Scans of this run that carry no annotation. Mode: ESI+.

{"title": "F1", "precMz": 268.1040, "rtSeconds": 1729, "mz_values": [135.967, 151.977, 235.974, 222.117, 208.046, 250.121, 109.952, 203.953], "intensity_values": [100.0, 79.5, 8.7, 6.1, 5.7, 4.3, 3.8, 3.0]}

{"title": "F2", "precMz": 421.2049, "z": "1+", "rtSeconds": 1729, "mz_values": [118.926, 119.999, 265.988, 284.135, 128.944, 138.045, 68.986, 332.153, 80.875, 348.111, 283.112, 136.998, 357.043, 111.009, 265.040, 72.019, 403.117, 330.075, 98.984, 347.243], "intensity_values": [100.0, 55.8, 16.0, 13.6, 8.8, 8.6, 8.2, 8.0, 7.8, 7.4, 7.3, 6.9, 6.7, 6.4, 6.4, 5.3, 4.5, 3.8, 3.3, 3.1]}

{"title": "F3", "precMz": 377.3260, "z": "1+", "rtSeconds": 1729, "mz_values": [87.907, 345.071, 88.890, 134.958, 70.988, 267.286, 255.065, 85.021, 148.938, 234.169, 285.886, 284.862, 217.176, 123.163, 327.118, 313.069, 230.123, 241.061, 213.143, 171.176, 244.989, 359.021], "intensity_values": [100.0, 47.4, 34.8, 31.2, 27.4, 27.2, 24.1, 22.2, 20.4, 20.4, 20.1, 19.2, 18.9, 18.6, 18.0, 17.8, 17.6, 17.4, 17.3, 16.6, 16.3, 16.2]}

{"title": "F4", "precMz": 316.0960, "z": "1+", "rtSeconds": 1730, "mz_values": [168.943, 198.025, 212.991, 316.092, 257.040, 194.925, 153.996, 140.028, 183.996, 60.078, 139.012, 182.962, 166.954, 115.989, 210.979, 165.977, 242.043, 228.997, 125.089, 300.998, 272.025, 184.874], "intensity_values": [100.0, 81.2, 64.2, 46.0, 43.6, 26.0, 21.0, 20.6, 20.3, 15.6, 14.9, 11.8, 11.6, 9.0, 6.9, 6.8, 6.6, 6.2, 5.3, 5.2, 5.2, 4.8]}

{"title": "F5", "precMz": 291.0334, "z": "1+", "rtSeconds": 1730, "mz_values": [289.005, 270.917, 250.857], "intensity_values": [100.0, 36.9, 3.2]}

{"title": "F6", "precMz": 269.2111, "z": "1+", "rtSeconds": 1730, "mz_values": [84.949, 56.901, 80.973, 108.954, 135.074, 133.063, 95.034, 149.071, 223.011, 121.075, 82.963, 97.103, 137.025, 107.021, 92.992, 66.996, 237.064, 155.057, 68.910, 139.059, 125.052, 251.062], "intensity_values": [100.0, 95.3, 71.6, 66.5, 58.2, 57.1, 56.7, 51.8, 48.1, 47.5, 46.3, 44.4, 43.9, 42.1, 40.8, 38.8, 32.1, 31.8, 28.9, 28.5, 27.2, 26.6]}

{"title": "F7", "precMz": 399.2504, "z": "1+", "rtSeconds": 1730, "mz_values": [399.248, 56.954, 83.009, 199.048, 381.099, 101.088, 98.956, 142.930, 296.204, 203.052, 221.158, 318.183, 205.941, 119.014, 279.156, 371.165, 353.029, 303.993, 197.061, 219.021, 317.271, 339.090], "intensity_values": [100.0, 63.4, 37.9, 32.0, 17.6, 16.9, 16.0, 15.1, 11.9, 10.5, 9.2, 8.7, 8.7, 8.4, 7.9, 7.9, 7.5, 7.4, 7.3, 6.9, 6.9, 6.8]}

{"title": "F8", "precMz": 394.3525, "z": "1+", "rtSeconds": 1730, "mz_values": [88.907, 133.074, 70.956, 195.059, 85.014, 150.901, 217.067, 72.965, 107.024, 362.178, 227.156, 199.026, 170.925, 213.092, 127.012, 149.905, 334.230, 109.013, 278.209, 110.853, 191.036, 312.148], "intensity_values": [100.0, 64.3, 26.1, 25.2, 20.6, 14.8, 7.4, 6.5, 5.7, 5.4, 5.3, 4.9, 4.8, 4.7, 4.6, 4.5, 4.5, 4.3, 4.2, 4.2, 3.9, 3.8]}

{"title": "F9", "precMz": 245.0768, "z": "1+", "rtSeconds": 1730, "mz_values": [124.899, 162.967, 154.949, 191.003, 166.898, 147.898, 99.983, 151.046, 120.006, 178.995, 165.917, 138.978, 245.079, 209.011, 227.016, 153.099, 111.968, 84.008, 95.949, 124.086, 110.043, 81.942], "intensity_values": [100.0, 78.2, 67.7, 64.3, 54.6, 35.8, 28.9, 24.1, 19.7, 19.3, 16.0, 15.3, 13.6, 13.6, 10.8, 10.5, 10.1, 9.2, 8.6, 7.7, 7.5, 7.3]}

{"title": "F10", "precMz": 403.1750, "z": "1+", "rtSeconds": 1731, "mz_values": [118.905, 129.009, 137.035, 185.021, 156.892, 111.090, 80.952, 138.925, 190.862, 83.991, 370.963, 69.037, 114.007, 84.928], "intensity_values": [100.0, 15.3, 12.7, 9.1, 7.0, 4.6, 4.6, 4.3, 4.1, 3.4, 3.3, 3.2, 3.2, 3.1]}

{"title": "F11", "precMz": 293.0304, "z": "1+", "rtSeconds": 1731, "mz_values": [291.010, 272.993, 261.108, 95.023, 148.959, 233.069, 229.051, 80.985, 201.106, 275.049, 105.081, 253.053], "intensity_values": [100.0, 32.2, 9.0, 8.5, 6.4, 4.6, 4.4, 4.1, 4.0, 4.0, 3.4, 3.4]}

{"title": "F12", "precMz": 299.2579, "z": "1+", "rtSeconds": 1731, "mz_values": [268.256, 94.963, 82.959, 68.922, 108.995, 80.959, 123.084, 96.987, 146.964, 156.047, 85.036, 133.100, 135.087, 235.088, 106.980, 161.095, 99.002, 263.083, 70.942, 121.073, 111.031, 141.042], "intensity_values": [100.0, 78.7, 72.9, 56.7, 54.7, 46.2, 42.4, 40.8, 34.4, 33.8, 33.5, 32.9, 32.8, 32.3, 32.2, 31.2, 30.0, 28.4, 27.8, 27.3, 26.5, 26.2]}

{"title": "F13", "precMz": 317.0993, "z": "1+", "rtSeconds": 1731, "mz_values": [199.014, 169.932, 257.969, 213.947, 168.987, 213.022, 70.884, 184.052, 139.901, 195.977, 256.920, 198.019, 185.015, 154.947, 243.171, 153.955, 167.995, 225.024, 138.964, 140.929, 56.958, 273.072], "intensity_values": [100.0, 86.4, 68.0, 64.6, 43.5, 43.5, 35.1, 31.9, 28.6, 26.0, 20.3, 19.7, 19.7, 18.7, 17.2, 17.0, 16.9, 16.3, 14.5, 14.4, 13.8, 13.7]}

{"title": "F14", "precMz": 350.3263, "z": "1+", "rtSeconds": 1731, "mz_values": [89.002, 70.970, 318.159, 151.054, 332.125, 133.043, 289.969, 230.016, 214.917, 290.917, 259.099, 106.945, 197.025, 306.112, 241.087, 143.992, 207.066, 69.061, 171.088, 149.854, 304.182, 269.089], "intensity_values": [100.0, 31.1, 29.0, 25.9, 18.7, 16.0, 10.9, 10.1, 9.9, 9.5, 8.3, 7.9, 7.9, 7.8, 7.5, 7.2, 6.8, 6.4, 6.0, 5.9, 5.8, 5.5]}

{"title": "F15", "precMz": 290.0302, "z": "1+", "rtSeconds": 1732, "mz_values": [288.079, 270.047, 250.089], "intensity_values": [100.0, 44.7, 3.4]}

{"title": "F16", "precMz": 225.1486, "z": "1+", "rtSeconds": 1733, "mz_values": [149.003, 207.117, 179.018, 95.017, 164.928, 146.911, 109.081, 193.115, 123.048, 82.935, 150.982, 107.091, 120.968, 119.025, 189.075, 81.033, 137.122, 182.943, 132.996, 135.041, 124.946, 104.948], "intensity_values": [100.0, 94.5, 86.1, 85.5, 84.9, 82.9, 74.0, 67.8, 61.6, 56.5, 55.5, 54.7, 48.4, 47.0, 44.3, 39.6, 37.3, 35.1, 34.0, 32.8, 31.5, 29.2]}

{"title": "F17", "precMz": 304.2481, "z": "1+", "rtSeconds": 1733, "mz_values": [111.035, 81.001, 95.029, 121.081, 68.927, 109.050, 135.041, 122.978, 66.926, 93.094, 106.974, 97.019, 83.022, 139.084, 149.038, 251.080, 70.996, 85.048, 133.090, 105.086, 153.000, 146.989], "intensity_values": [100.0, 86.2, 74.0, 65.5, 64.3, 60.2, 54.5, 36.2, 33.6, 32.9, 32.8, 32.2, 27.8, 27.7, 25.3, 22.1, 22.0, 19.9, 19.3, 17.8, 17.3, 15.9]}

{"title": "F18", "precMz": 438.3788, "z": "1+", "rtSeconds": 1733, "mz_values": [88.958, 132.999, 70.932, 239.044, 85.048, 177.110, 97.023, 276.237, 197.893, 151.037, 420.211, 101.036, 402.299, 403.200, 406.137, 116.024, 340.109, 366.089, 59.029, 357.179, 227.168, 195.145], "intensity_values": [100.0, 75.3, 30.0, 23.5, 23.4, 12.6, 11.8, 11.3, 8.5, 8.0, 7.6, 7.4, 7.3, 7.2, 6.9, 6.8, 6.5, 6.1, 5.8, 5.7, 5.6, 5.6]}

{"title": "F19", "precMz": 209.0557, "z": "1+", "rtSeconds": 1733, "mz_values": [163.051, 107.010, 131.060, 124.936, 149.059, 120.990, 100.023, 145.014, 151.057, 191.090, 93.035, 135.024, 167.024, 148.094, 109.021, 153.008, 120.067, 95.031, 105.015, 139.014, 177.035, 56.969], "intensity_values": [100.0, 98.9, 95.2, 92.8, 76.2, 75.2, 45.6, 42.9, 42.6, 42.1, 39.3, 37.4, 36.6, 36.3, 35.1, 34.1, 31.5, 29.9, 25.6, 25.3, 24.0, 21.5]}

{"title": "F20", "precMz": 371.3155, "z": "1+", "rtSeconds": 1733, "mz_values": [111.069, 146.909, 128.953, 101.054, 268.237, 57.014, 143.012, 311.208, 197.059, 353.130, 71.058, 306.977, 283.223, 339.084, 99.008, 123.054, 141.077, 120.935, 284.913, 308.894, 325.108, 88.981], "intensity_values": [100.0, 96.2, 95.6, 61.8, 41.0, 39.6, 35.5, 33.2, 31.1, 30.5, 28.2, 27.0, 23.4, 21.7, 20.2, 20.0, 19.4, 19.1, 18.8, 17.9, 17.4, 15.5]}

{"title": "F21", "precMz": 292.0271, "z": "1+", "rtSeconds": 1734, "mz_values": [290.027, 271.985, 252.001], "intensity_values": [100.0, 34.5, 3.3]}

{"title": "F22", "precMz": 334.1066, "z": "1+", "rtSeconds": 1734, "mz_values": [275.107, 134.973, 112.907, 59.892, 160.893, 157.987, 142.950, 256.906, 129.915, 247.014, 182.939, 276.108, 154.943, 203.013, 70.003, 255.206, 302.067, 290.066, 156.901, 214.169, 117.934, 110.924], "intensity_values": [100.0, 85.5, 75.9, 35.6, 28.5, 28.4, 25.7, 20.7, 18.1, 17.3, 17.0, 16.6, 14.7, 14.4, 13.9, 13.8, 13.3, 10.0, 9.2, 9.1, 9.1, 8.5]}

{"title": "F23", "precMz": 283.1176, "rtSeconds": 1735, "mz_values": [119.024, 205.070, 223.020, 121.113, 109.008, 163.017, 94.968, 251.029, 107.009, 246.992, 111.090, 237.057, 136.998, 100.988, 80.970, 83.026, 98.934, 218.968, 265.053, 187.179, 135.038, 92.930], "intensity_values": [100.0, 15.9, 15.7, 15.4, 15.1, 14.2, 13.8, 13.3, 13.0, 12.3, 12.1, 11.5, 10.3, 10.3, 10.3, 10.2, 10.2, 9.8, 8.9, 8.8, 8.7, 8.5]}

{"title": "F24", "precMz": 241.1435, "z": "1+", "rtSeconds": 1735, "mz_values": [195.011, 98.978, 185.036, 139.015, 124.998, 136.989, 121.081, 135.140, 94.954, 108.966, 123.032, 107.023, 163.033, 80.987, 149.060, 167.048, 152.973, 158.939, 119.074, 209.082, 110.991, 105.017], "intensity_values": [100.0, 94.0, 92.3, 92.0, 87.0, 75.9, 72.9, 71.2, 69.6, 68.7, 65.2, 64.3, 61.9, 59.3, 52.3, 50.6, 50.4, 49.5, 44.8, 44.0, 43.6, 40.5]}

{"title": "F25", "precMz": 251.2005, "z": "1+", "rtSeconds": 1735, "mz_values": [95.080, 81.003, 191.040, 104.884, 109.103, 107.046, 66.944, 149.031, 120.951, 145.027, 84.953, 219.088, 204.951, 119.011, 133.089, 123.055, 135.021, 233.201, 140.840, 173.055, 237.169, 82.939], "intensity_values": [100.0, 63.9, 53.6, 53.1, 46.6, 45.5, 43.3, 40.4, 39.6, 31.2, 31.1, 30.9, 27.0, 24.3, 24.1, 21.4, 21.2, 20.6, 19.7, 19.7, 16.0, 15.6]}

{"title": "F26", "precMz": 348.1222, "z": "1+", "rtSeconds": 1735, "mz_values": [213.027, 144.049, 180.942, 196.957, 289.029, 136.072, 172.014, 139.966, 316.093, 272.026, 154.997, 271.038, 152.923, 164.957, 198.097, 60.075, 256.955, 330.163, 199.013, 269.296, 171.190, 94.999], "intensity_values": [100.0, 88.6, 85.7, 79.4, 68.7, 59.3, 45.1, 34.3, 32.4, 30.4, 27.6, 27.0, 26.3, 25.1, 23.0, 22.2, 19.0, 18.8, 17.7, 16.6, 16.5, 15.6]}

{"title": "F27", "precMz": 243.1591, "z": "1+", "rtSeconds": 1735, "mz_values": [243.163, 179.021, 147.083, 122.981, 143.109, 95.035, 142.095, 80.969, 187.210, 107.077, 161.098, 109.057, 164.983, 225.091, 150.951, 54.929, 119.040, 136.996, 189.040, 121.088, 105.063, 97.078], "intensity_values": [100.0, 32.1, 31.0, 28.2, 23.8, 22.5, 21.6, 16.9, 15.8, 14.9, 14.7, 13.9, 13.6, 13.1, 12.8, 11.7, 11.3, 11.2, 10.9, 10.8, 10.1, 9.5]}

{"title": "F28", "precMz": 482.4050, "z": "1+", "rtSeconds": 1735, "mz_values": [89.083, 132.887, 70.927, 177.221, 84.926, 285.301, 227.179, 464.345, 117.003, 356.892, 422.173, 224.973, 345.093, 450.311, 115.982, 244.963, 239.084, 216.915, 167.034, 465.107, 429.214, 251.035], "intensity_values": [100.0, 82.0, 19.7, 17.3, 16.6, 15.1, 15.1, 13.9, 13.0, 11.8, 11.1, 11.0, 9.2, 9.1, 9.1, 9.0, 8.6, 8.5, 8.0, 8.0, 7.9, 7.8]}

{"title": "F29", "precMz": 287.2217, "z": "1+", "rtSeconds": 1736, "mz_values": [194.998, 111.092, 135.052, 109.119, 95.121, 121.089, 92.922, 138.910, 107.000, 255.074, 149.006, 208.996, 97.023, 191.077, 80.969, 184.995, 123.023, 54.893, 177.080, 223.135, 56.925, 269.192], "intensity_values": [100.0, 36.4, 35.0, 34.2, 32.3, 32.2, 30.3, 30.0, 26.1, 25.5, 23.4, 23.4, 23.1, 22.9, 22.6, 22.4, 21.1, 19.0, 18.6, 17.5, 17.1, 14.4]}

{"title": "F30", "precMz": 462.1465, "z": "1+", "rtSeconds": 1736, "mz_values": [359.052, 341.050, 148.990, 91.032, 166.806, 72.954, 224.965, 342.861, 223.012, 325.119, 298.993, 429.116, 116.006, 293.034, 362.101, 418.139, 361.387, 355.016, 259.040, 430.431, 291.052, 193.154], "intensity_values": [100.0, 47.8, 29.7, 14.7, 11.9, 8.7, 8.5, 6.4, 6.0, 5.5, 5.5, 5.1, 4.3, 4.3, 4.0, 3.8, 3.5, 3.5, 3.5, 3.4, 3.3, 3.2]}

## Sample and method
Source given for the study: grassland soil
MS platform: Orbitrap Fusion
Study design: Water extract of grassland soil from a prairie biological station was analysed by LC-MS as a tutorial dataset.
Preparation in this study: Soil extracted with water; analysed by LC-MS on an Orbitrap Fusion.
Extract: water
Material: soil
Method: Orbitrap Fusion
Setting: prairie grassland
Project: Konza Prairie soil LCMS analysis
